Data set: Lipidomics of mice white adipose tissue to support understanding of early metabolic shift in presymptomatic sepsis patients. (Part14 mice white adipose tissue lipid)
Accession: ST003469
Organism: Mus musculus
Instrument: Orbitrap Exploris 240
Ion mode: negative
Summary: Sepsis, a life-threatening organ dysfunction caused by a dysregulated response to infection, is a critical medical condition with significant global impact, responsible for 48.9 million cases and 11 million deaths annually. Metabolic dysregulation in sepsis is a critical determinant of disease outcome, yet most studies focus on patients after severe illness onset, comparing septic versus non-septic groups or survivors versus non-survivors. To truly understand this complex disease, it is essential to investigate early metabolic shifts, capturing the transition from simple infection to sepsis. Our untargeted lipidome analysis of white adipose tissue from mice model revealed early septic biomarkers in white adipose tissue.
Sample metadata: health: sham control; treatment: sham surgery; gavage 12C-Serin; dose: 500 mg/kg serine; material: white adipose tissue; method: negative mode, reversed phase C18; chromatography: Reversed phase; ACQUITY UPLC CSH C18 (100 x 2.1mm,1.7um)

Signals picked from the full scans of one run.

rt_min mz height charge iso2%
13.56 1303.203 4.3e5 - -
13.57 521.082 8.3e5 - -
13.57 1182.192 6.9e5 - -
13.57 597.121 6.2e5 - -
13.57 1430.113 4.6e5 - -
13.58 1109.250 1.2e6 - -
13.58 1120.140 1.1e6 - -
13.58 1108.116 9.6e5 1 -
13.58 1128.177 9.2e5 - -
13.58 851.109 4.7e5 - -
13.59 921.150 2.5e6 1 73
13.59 949.164 1.8e6 1 -
13.59 1041.211 9.2e5 - -
13.59 936.204 8.7e5 - -
13.59 1040.211 8.6e5 - -
13.59 727.107 6.1e5 - -
13.60 1072.167 3.1e6 1 62
13.61 1071.167 2.5e6 - -
13.61 936.112 1.4e6 - -
13.61 1026.259 7.8e5 - -
13.61 1025.239 7.2e5 - -
13.62 1199.287 3.1e6 1 71
13.62 299.044 2.5e6 - -
13.62 1221.182 1.8e6 1 106
13.62 1228.209 1.4e6 - -
13.62 203.074 1.4e6 - -
13.62 201.071 1.4e6 - -
13.62 293.578 1.1e6 - -
13.62 1148.093 1.1e6 - -
13.62 567.088 9.9e5 - -
13.62 293.827 9.5e5 - -
13.62 1192.099 9.3e5 1 -
13.62 371.066 8.0e5 - -
13.62 206.997 7.9e5 - -
13.62 294.077 7.9e5 - -
13.62 1025.260 7.1e5 - -
13.62 1161.147 6.6e5 - -
13.62 955.123 6.0e5 - -
13.62 311.169 5.1e5 - -
13.63 1175.464 3.0e6 - -
